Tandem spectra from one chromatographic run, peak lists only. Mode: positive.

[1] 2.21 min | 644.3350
**50-100%** 230.1099 / 644.3403
**15-50%** 101.0699 / 154.0515 / 228.1324 / 230.0561 / 231.1105 / 266.0704 / 290.9091 / 402.1038 / 436.1834 / 438.9599 / 451.1876 / 480.9344 / 499.2477 / 500.2635 / 503.0072 / 504.8651 / 523.4397 / 539.2416 / 555.2571 / 564.7626 / 588.8882 / 604.9995
**0-15%** 503.7339 / 622.6323

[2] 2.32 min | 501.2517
**50-100%** 188.0748 / 261.0862 / 501.2536
**15-50%** 104.0540 / 207.1107 / 215.1416 / 232.9845 / 264.0013 / 310.0835 / 354.6977 / 357.2091 / 389.2518 / 403.0342 / 407.2357 / 408.2294 / 417.9453 / 457.9022 / 493.2444 / 495.2758 / 497.2572
**0-15%** 234.0969 / 244.0688 / 289.0194 / 354.1952 / 407.1779 / 477.7428 / 485.2393 / 492.7490 / 495.9175

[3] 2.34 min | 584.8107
**50-100%** 501.2684
**15-50%** 452.2312 / 500.7708 / 584.8123
**0-15%** 167.1194 / 183.1547 / 193.1016 / 195.1067 / 197.0883 / 200.0995 / 217.9888 / 231.1050 / 257.9679 / 267.1418 / 304.1160 / 308.2029 / 314.9821 / 321.1562 / 324.9385 / 363.1293 / 366.9567 / 373.1226 / 404.1886 / 404.2178 / 452.7490 / 452.8413 / 458.9523 / 463.8632 / 485.4498 / 492.2054 / 501.2073 / 501.7667 / 502.2581 / 509.0122 / 565.6104 / 579.2579

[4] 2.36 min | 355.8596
**50-100%** 355.8631
**15-50%** 91.8769 / 120.0811 / 244.1419 / 244.9819 / 285.1348
**0-15%** 101.1062 / 109.9507 / 110.0715 / 121.0400 / 130.1042 / 164.1015 / 167.0377 / 181.0124 / 183.1097 / 215.0809 / 224.9115 / 226.9632 / 227.9713 / 232.9868 / 240.1031 / 247.8963 / 262.1486 / 267.9931 / 272.1246 / 275.0648 / 290.1359 / 294.9892 / 299.0037 / 304.0129 / 310.1148 / 317.6864 / 323.0384 / 331.2315 / 350.9672

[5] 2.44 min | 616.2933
**50-100%** 187.0754 / 228.9080 / 393.9699 / 534.8007 / 540.0067 / 608.8405 / 616.2960
**15-50%** 130.0381 / 159.0750 / 191.9575 / 201.0894 / 245.9347 / 267.9395 / 269.9315 / 289.9462 / 290.0090 / 292.9229 / 313.1181 / 329.9525 / 331.9509 / 366.9502 / 371.1184 / 371.9745 / 378.2190 / 388.8622 / 413.9669 / 477.9755 / 478.2631 / 528.5903 / 548.2661 / 608.3362 / 610.1761 / 610.2938 / 610.6238 / 610.9610 / 613.3160

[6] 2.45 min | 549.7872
**50-100%** 549.7891
**15-50%** 110.0707
**0-15%** 111.0710 / 122.0741 / 130.0634 / 138.0677 / 158.0831 / 159.0899 / 166.0768 / 167.0950 / 169.0740 / 170.0932 / 175.1178 / 216.0992 / 228.0953 / 246.1093 / 254.1451 / 279.1250 / 296.1082 / 296.1522 / 297.1510 / 299.0996 / 314.2325 / 322.1089 / 324.1413 / 325.1487 / 357.1389 / 369.2500 / 401.4012 / 428.1667 / 435.1936 / 453.2247 / 454.1919 / 471.2922 / 522.2058 / 541.2924

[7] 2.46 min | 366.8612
**50-100%** 86.0979 / 288.2069 / 296.1507 / 324.1413 / 360.8572
**15-50%** 110.0684 / 122.0710 / 132.0797 / 158.0894 / 159.0896 / 166.0618 / 170.0552 / 173.1259 / 175.1153 / 195.0922 / 201.1221 / 212.1182 / 248.0996 / 271.1824 / 274.0815 / 289.2074 / 299.1027 / 306.1233 / 323.0171 / 348.9952 / 349.1806 / 350.1551 / 354.8516
**0-15%** 247.0958 / 278.1502 / 357.2537

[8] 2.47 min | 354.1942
**50-100%** 120.0801
**15-50%** 157.1072 / 175.1164 / 210.1253 / 254.1583 / 322.1862 / 348.1909
**0-15%** 112.0863 / 121.0859 / 158.0909 / 162.1127 / 186.1007 / 194.1258 / 195.1111 / 213.1366 / 216.1237 / 217.1351 / 235.1107 / 237.1341 / 250.1518 / 252.1332 / 255.1595 / 263.1366 / 264.1512 / 299.1631 / 305.1605 / 317.1625 / 321.1584 / 321.6709 / 323.1949 / 348.8551 / 349.1856

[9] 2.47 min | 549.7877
**50-100%** 549.7883
**15-50%** 110.0701
**0-15%** 159.0893 / 160.0929 / 170.0454 / 170.0644 / 175.1179 / 188.0703 / 189.0872 / 195.0893 / 216.1015 / 218.0969 / 228.0944 / 251.1272 / 288.1017 / 288.1496 / 288.1978 / 296.1510 / 297.1184 / 297.1568 / 316.2291 / 324.1513 / 350.8157 / 374.1583 / 385.1473 / 412.2346 / 470.2291 / 471.2195 / 472.1309 / 481.2570 / 481.7469 / 537.7582 / 538.2708 / 540.7840 / 547.9804 / 548.1002

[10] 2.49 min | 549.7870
**50-100%** 549.7858
**0-15%** 86.0599 / 110.0766 / 170.0593 / 175.1183 / 179.0859 / 226.1160 / 233.9909 / 246.1794 / 260.1437 / 271.0153 / 286.1353 / 288.1143 / 288.1502 / 296.1483 / 297.1532 / 306.1177 / 324.1467 / 325.1414 / 359.2600 / 368.8171 / 414.2243 / 442.2468 / 454.1917 / 470.3014 / 472.7489 / 472.9425 / 482.9529 / 484.8660 / 485.6543 / 488.0118 / 488.2352 / 512.2109 / 542.2958 / 546.3067 / 548.2799

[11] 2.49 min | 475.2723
**50-100%** 413.8987 / 414.2313
**15-50%** 86.0957 / 157.1330 / 185.1290 / 357.7217
**0-15%** 175.1177 / 183.1498 / 349.2040 / 358.2243 / 358.7254 / 414.8989 / 415.2300 / 437.9115

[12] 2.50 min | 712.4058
**50-100%** 712.4066
**0-15%** 84.0482 / 157.1334 / 173.1302 / 183.1438 / 201.1216 / 228.1652 / 255.1868 / 357.7252 / 358.2199 / 358.7276 / 386.2053 / 402.2561 / 406.2202 / 454.2757 / 454.8372 / 467.7664 / 476.1370 / 533.7811 / 552.7807 / 598.3112 / 611.7989 / 620.3411 / 620.8513 / 623.3295 / 644.0007 / 644.0499 / 651.0033 / 653.3245 / 653.7061 / 654.7257 / 655.8728 / 672.9187 / 686.8898 / 690.1414 / 709.7303

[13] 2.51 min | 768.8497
**50-100%** 768.8505
**0-15%** 159.0771 / 175.1172 / 185.0538 / 187.0697 / 188.0753 / 243.1451 / 256.0915 / 274.1021 / 284.0827 / 313.1111 / 359.1150 / 388.2250 / 442.1545 / 445.2512 / 446.1509 / 446.2536 / 460.1673 / 461.1667 / 499.1791 / 517.1819 / 574.2922 / 575.2922 / 632.2066 / 645.3324 / 646.3307 / 675.8159 / 676.3174 / 676.8235 / 750.8217 / 758.4146 / 759.4218 / 759.8469 / 760.3453 / 760.8484 / 761.2730

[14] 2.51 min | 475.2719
**50-100%** 413.8969 / 414.2344
**15-50%** 86.0955 / 157.1332 / 185.1272 / 357.7212 / 358.2206
**0-15%** 112.0872 / 158.1360 / 173.0923 / 175.1196 / 183.1492 / 211.1448 / 235.9379 / 239.1497 / 254.9973 / 282.1826 / 358.6978 / 406.7236 / 413.7798 / 414.8711 / 414.9066 / 415.2290 / 432.2307 / 437.9101 / 438.2557 / 459.2850 / 473.2107

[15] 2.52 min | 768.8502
**50-100%** 768.8514
**15-50%** 445.2505 / 645.3304
**0-15%** 187.0715 / 243.0906 / 256.0977 / 274.0977 / 274.1845 / 284.0873 / 313.1191 / 370.1460 / 379.7018 / 389.8246 / 410.1252 / 414.1590 / 433.7523 / 442.1588 / 446.2447 / 457.1451 / 557.9786 / 574.2887 / 575.2372 / 575.2963 / 623.8000 / 632.2178 / 632.8069 / 646.3428 / 655.8721 / 658.9886 / 676.3123 / 758.4101 / 758.5439 / 759.8365 / 760.3506 / 760.8562 / 761.2739

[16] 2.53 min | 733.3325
**50-100%** 733.3281
**15-50%** 242.0794 / 445.2603 / 645.3204
**0-15%** 157.0945 / 176.1220 / 239.1034 / 240.1329 / 243.1444 / 260.0893 / 320.0848 / 341.1205 / 361.1410 / 362.1401 / 376.1428 / 389.1297 / 399.1065 / 402.1447 / 403.1607 / 404.1399 / 440.1755 / 574.2736 / 589.5955 / 604.2675 / 646.3350 / 682.3632 / 715.9631 / 724.3091 / 726.3214

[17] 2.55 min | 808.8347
**50-100%** 808.8353
**15-50%** 445.2523
**0-15%** 83.0198 / 187.0696 / 226.9575 / 242.0759 / 256.0643 / 256.0923 / 284.0885 / 313.1161 / 354.0798 / 388.2364 / 400.1490 / 414.1681 / 442.1640 / 512.1338 / 540.1274 / 574.3082 / 575.2029 / 575.3007 / 577.3154 / 615.2155 / 644.0067 / 645.3325 / 646.3359 / 667.3347 / 750.8145 / 758.4202 / 759.8386 / 760.3538 / 760.8376 / 761.2853 / 764.4015 / 773.9379 / 796.0736 / 800.3230

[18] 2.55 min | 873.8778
**50-100%** 873.8746
**15-50%** 674.3405
**0-15%** 101.0694 / 118.9891 / 173.1310 / 309.1191 / 310.0773 / 342.9839 / 369.2093 / 418.4273 / 430.1521 / 480.1279 / 527.1581 / 527.2333 / 542.1688 / 582.7528 / 593.2213 / 625.7586 / 625.8121 / 644.0089 / 656.3987 / 675.3345 / 683.8046 / 719.8107 / 724.8587 / 740.7975 / 744.2633 / 760.4622 / 783.7697 / 787.8082 / 812.8843 / 864.8373 / 865.3558 / 865.7734 / 869.3093 / 871.7643

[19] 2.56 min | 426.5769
**50-100%** 120.0809 / 285.1326
**15-50%** 99.0887 / 103.0534 / 110.0721 / 202.1227 / 215.1563 / 257.1385 / 295.1577 / 390.2357 / 393.8912 / 414.1934 / 416.7887
**0-15%** 217.1355 / 227.0234 / 232.0854 / 235.1212 / 258.1421 / 258.9268 / 259.1426 / 262.1493 / 267.1237 / 291.6902 / 293.2003 / 307.1528 / 312.0106 / 312.2037 / 350.1788 / 365.1356 / 374.2405 / 398.8759 / 402.2120 / 415.1863 / 419.2337

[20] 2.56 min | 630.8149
**50-100%** 630.8110
**15-50%** 80.9475 / 152.0825 / 561.7856 / 570.7865 / 571.2959 / 571.8135 / 612.8136 / 613.3033 / 613.8024
**0-15%** 110.0681 / 175.1181 / 207.0558 / 240.0971 / 269.1035 / 294.1195 / 324.1371 / 343.9293 / 365.1381 / 366.1643 / 402.8253 / 453.2555 / 488.8668 / 511.2077 / 514.5887 / 527.7853 / 550.2836 / 550.8041 / 551.2984 / 560.3665 / 562.7863 / 565.2737 / 588.8025 / 604.3027 / 622.8231 / 624.3610

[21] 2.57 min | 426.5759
**50-100%** 110.0707 / 120.0787 / 129.1011 / 257.1351 / 285.1386 / 350.2270 / 414.1899
**15-50%** 111.0791 / 138.0637 / 148.0755 / 157.0977 / 227.1151 / 245.1243 / 247.0777 / 295.1440 / 296.1541 / 323.7810 / 334.0927 / 345.0172 / 352.1226 / 370.4554 / 376.2317 / 410.8928 / 415.1881

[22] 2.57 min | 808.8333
**50-100%** 808.8328
**15-50%** 354.0677 / 442.1615 / 646.3215 / 666.8154 / 759.4433 / 759.8334 / 760.3220 / 760.3812 / 761.2866 / 773.8160
**0-15%** 186.1146 / 187.0686 / 188.0753 / 228.0956 / 235.1034 / 337.1279 / 346.1437 / 371.1174 / 387.1522 / 428.1459 / 431.2758 / 443.1520 / 444.2389 / 445.2510 / 497.1626 / 541.1511 / 616.2062 / 634.2665 / 645.3408 / 666.6252 / 667.3226 / 703.3018 / 743.3364 / 758.4200 / 792.4335

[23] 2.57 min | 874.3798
**50-100%** 874.3761
**15-50%** 145.0959 / 337.1533 / 377.9091 / 440.2294 / 510.2530 / 527.2883 / 642.6902 / 711.1034 / 751.4084 / 802.7578 / 855.7571
**0-15%** 107.9640 / 214.1292 / 230.1040 / 240.1352 / 292.0949 / 320.8621 / 327.0940 / 344.1294 / 356.1957 / 412.2291 / 508.9295 / 603.2365 / 608.8054 / 657.2561 / 659.3876 / 672.9958 / 687.2474 / 712.8494 / 754.6628 / 774.7822 / 821.4362 / 842.8058 / 845.9418 / 864.8597

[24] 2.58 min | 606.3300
**50-100%** 606.3275
**15-50%** 166.0607
**0-15%** 116.0735 / 158.1001 / 170.0566 / 171.0785 / 173.1264 / 178.1325 / 206.9438 / 212.1413 / 216.1019 / 223.1570 / 232.0036 / 234.1308 / 251.1041 / 251.1506 / 252.1530 / 271.1697 / 357.1410 / 365.1343 / 380.0509 / 422.2761 / 437.2285 / 439.2385 / 498.0348 / 508.2432 / 534.8508 / 539.9883 / 549.7916 / 550.2886 / 550.7896 / 551.2806 / 555.2762 / 560.3358 / 568.2990

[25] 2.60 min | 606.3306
**50-100%** 606.3301
**15-50%** 251.1499 / 549.7883
**0-15%** 128.1071 / 138.0603 / 166.0604 / 167.0676 / 178.1361 / 185.1028 / 187.0812 / 216.9146 / 218.1722 / 225.1130 / 234.1198 / 235.1618 / 252.1521 / 254.1032 / 271.1795 / 304.1400 / 325.1264 / 325.1506 / 329.1655 / 398.8973 / 401.0804 / 401.2838 / 431.6914 / 437.2292 / 484.7597 / 488.3027 / 489.1767 / 513.8820 / 550.2934 / 550.7903 / 591.4488 / 598.3307 / 604.6345

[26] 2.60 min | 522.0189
**50-100%** 173.1276
**15-50%** 86.0957 / 201.0819 / 201.1244
**0-15%** 110.0712 / 155.0829 / 167.0917 / 173.0896 / 178.1353 / 197.1286 / 215.1366 / 223.1519 / 224.1032 / 234.0986 / 240.0983 / 251.1459 / 252.1065 / 288.1024 / 322.1916 / 322.9326 / 337.1998 / 365.1899 / 368.6921 / 397.0035 / 461.2623 / 500.9782 / 522.0212

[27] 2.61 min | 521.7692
**50-100%** 173.1286
**15-50%** 201.1239
**0-15%** 86.0959 / 157.1246 / 173.0886 / 174.1344 / 175.1189 / 195.0857 / 201.0928 / 202.1243 / 272.1589 / 352.1744 / 461.2710 / 471.7421 / 478.2870 / 486.5811 / 500.0133 / 520.2265

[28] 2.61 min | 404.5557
**50-100%** 175.1199 / 251.1485 / 288.2024 / 401.2865
**15-50%** 86.0962 / 130.0651 / 132.0785 / 166.0612 / 173.1269 / 174.1303 / 201.1230 / 234.1225 / 245.1638 / 252.1545 / 271.1761 / 289.1956 / 296.1490 / 304.1524 / 308.1769 / 316.1284 / 317.1336 / 318.6558 / 324.1365 / 361.8597 / 402.2878
**0-15%** 110.0722 / 159.0894 / 172.0744 / 214.0834 / 229.1674 / 235.1251 / 272.1790 / 339.6776 / 362.1625 / 384.2596 / 394.1779

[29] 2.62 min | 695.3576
**50-100%** 695.3505
**15-50%** 201.1206 / 273.1630
**0-15%** 86.0964 / 173.1272 / 178.1320 / 199.0692 / 215.1413 / 240.0985 / 279.1382 / 290.9634 / 300.1579 / 365.1851 / 401.1957 / 414.2082 / 417.1801 / 483.2713 / 488.9019 / 491.2490 / 510.9625 / 514.3024 / 544.8495 / 546.7924 / 547.8290 / 549.7933 / 556.1736 / 610.8601 / 623.2983 / 624.3706 / 638.2692 / 638.4944 / 643.0042 / 647.2764 / 659.9954 / 692.9812

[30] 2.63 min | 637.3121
**50-100%** 605.7897 / 634.7596 / 635.0378 / 635.1811
**15-50%** 110.0705 / 157.1348 / 185.1269 / 343.1606 / 404.1999 / 437.2156 / 540.6002 / 540.9267 / 606.2881 / 632.8137 / 633.0644 / 633.3143 / 634.8990 / 635.3250 / 635.4622 / 637.3113
**0-15%** 86.0978 / 186.1192 / 437.9005 / 499.7481 / 542.2933 / 574.2993 / 632.5527 / 634.6129

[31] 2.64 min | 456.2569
**50-100%** 408.2391
**15-50%** 145.0582 / 408.9080
**0-15%** 99.0554 / 110.0733 / 117.0658 / 141.1026 / 169.1006 / 175.1166 / 185.1305 / 186.1218 / 198.0536 / 238.1435 / 242.1126 / 247.1483 / 255.0803 / 280.1634 / 285.1481 / 290.1738 / 299.1717 / 312.7000 / 329.1968 / 365.2266 / 384.2226 / 394.3399 / 396.2259 / 398.2354 / 401.7325 / 402.2376 / 409.2497 / 414.2490 / 417.1112 / 421.2563 / 431.9043 / 437.2622 / 446.7310

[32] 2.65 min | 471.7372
**50-100%** 86.0956 / 132.1010
**15-50%** 245.1839 / 296.1508 / 324.1414
**0-15%** 87.0988 / 173.1287 / 197.1379 / 198.0758 / 239.0696 / 244.9026 / 246.1904 / 283.1285 / 306.1242 / 307.1256 / 325.1514 / 332.2053 / 335.6541 / 340.1204 / 350.1497 / 383.1794 / 384.8896 / 397.1826 / 406.1907 / 439.8970 / 453.1805 / 456.7376 / 463.2373

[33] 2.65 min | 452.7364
**50-100%** 263.1397
**15-50%** 264.1409 / 361.1989 / 370.1978 / 370.6994 / 408.2370
**0-15%** 120.0791 / 141.1028 / 190.8592 / 195.1130 / 196.0587 / 209.1390 / 220.1171 / 228.1438 / 230.1016 / 238.1404 / 264.0916 / 273.1481 / 312.6659 / 321.6790 / 350.1697 / 361.6947 / 363.2209 / 380.2166 / 408.9109 / 409.2317 / 417.2040 / 421.2433 / 422.2025 / 431.1877 / 440.2213 / 441.2363 / 443.7338

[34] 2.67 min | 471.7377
**50-100%** 86.0962 / 132.1015
**15-50%** 245.1823 / 324.1490 / 397.1790
**0-15%** 86.0715 / 87.0993 / 110.0714 / 111.0731 / 133.0944 / 135.0039 / 155.1164 / 159.0913 / 165.0751 / 225.1018 / 255.1729 / 263.1295 / 296.1440 / 306.1166 / 307.1207 / 316.1302 / 326.1504 / 332.2141 / 349.1664 / 350.1582 / 372.0079 / 383.6658 / 392.1855 / 393.1523 / 406.1852 / 435.1906 / 453.1838 / 454.1918 / 457.2191

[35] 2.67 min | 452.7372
**50-100%** 263.1391
**15-50%** 452.7369
**0-15%** 115.0883 / 120.0792 / 125.1032 / 157.0973 / 166.0903 / 167.1145 / 191.1499 / 195.1080 / 230.9981 / 237.1357 / 254.1632 / 258.1333 / 264.1400 / 272.1676 / 273.9961 / 302.3244 / 312.6652 / 321.6634 / 322.1873 / 326.6814 / 347.1982 / 350.1664 / 356.2016 / 357.7220 / 368.8750 / 370.2008 / 370.7002 / 396.2113 / 408.2382 / 431.2369 / 440.2267 / 443.7337 / 444.2327 / 449.8818

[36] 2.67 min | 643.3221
**50-100%** 173.1266 / 201.1238 / 643.3198
**15-50%** 173.0903 / 272.1618 / 373.2044 / 580.2590 / 625.3163
**0-15%** 132.9885 / 175.1176 / 201.0826 / 202.1100 / 202.1289 / 223.1536 / 252.1095 / 337.1943 / 347.1808 / 348.1651 / 380.0226 / 401.1989 / 446.8979 / 468.2345 / 481.2297 / 486.2906 / 505.2261 / 543.9262 / 545.2679 / 561.2839 / 581.2745 / 595.3412 / 638.3385

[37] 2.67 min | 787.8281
**50-100%** 787.8329
**15-50%** 474.7188
**0-15%** 116.0931 / 129.1038 / 132.9871 / 195.1437 / 230.1577 / 311.1727 / 316.1138 / 316.1461 / 382.1662 / 394.1321 / 405.1415 / 466.9111 / 475.2135 / 481.0112 / 497.2020 / 514.1727 / 530.4244 / 539.7282 / 596.6847 / 622.0375 / 622.8583 / 636.7394 / 638.0008 / 643.7766 / 646.2545 / 655.2598 / 685.8511 / 687.3462 / 697.2024 / 726.7305 / 739.3350 / 745.4031 / 750.0278 / 779.3196

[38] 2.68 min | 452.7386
**50-100%** 263.1401
**15-50%** 264.1395 / 452.7395
**0-15%** 112.0853 / 120.0805 / 121.0814 / 135.0002 / 140.0798 / 141.1207 / 176.0956 / 237.1390 / 238.1338 / 265.1428 / 269.1265 / 274.1785 / 289.1563 / 313.1800 / 317.6797 / 322.1623 / 334.0119 / 336.2152 / 347.1937 / 347.6922 / 349.1018 / 351.1811 / 361.1897 / 361.6903 / 370.1919 / 371.2041 / 376.8979 / 377.4275 / 381.2387 / 400.9877 / 408.2368 / 443.7263 / 444.2305

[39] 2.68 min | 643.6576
**50-100%** 173.1304 / 201.1239
**15-50%** 451.2246 / 641.2889 / 643.6567
**0-15%** 132.9853 / 138.0516 / 143.1227 / 174.1325 / 175.1187 / 189.0777 / 200.1046 / 201.0846 / 227.1438 / 313.1680 / 371.1690 / 395.6699 / 411.7399 / 451.2851 / 483.8443 / 494.0223 / 508.8700 / 515.2776 / 521.9926 / 525.2509 / 529.0010 / 533.2586 / 552.0093 / 577.2819 / 580.2177 / 640.0367

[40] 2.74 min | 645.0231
**50-100%** 172.0703 / 216.0984 / 537.2727 / 645.0163
**15-50%** 195.1131 / 216.1387 / 227.1000 / 228.1005 / 252.1094 / 328.7104 / 338.1894 / 340.0606 / 343.2034 / 355.1738 / 374.9098 / 383.1848 / 385.1814 / 411.8582 / 440.2630 / 464.9208 / 469.2466 / 485.2168 / 500.7695 / 525.8645 / 550.5254 / 602.0357 / 631.3076 / 637.7187 / 639.1159 / 640.6993 / 643.3132 / 643.3699

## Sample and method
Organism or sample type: Homo sapiens
Mass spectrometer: maXis
Preparation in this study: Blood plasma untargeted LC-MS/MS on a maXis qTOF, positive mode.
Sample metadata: time: 480 min after dosing; treatment: probe drugs (omeprazole, dextromethorphan, caffeine, midazolam); clinical group: after antibiotics; method: LC-MS/MS positive mode maXis; material: blood plasma
Study: INN - Drug Metabolism Blood
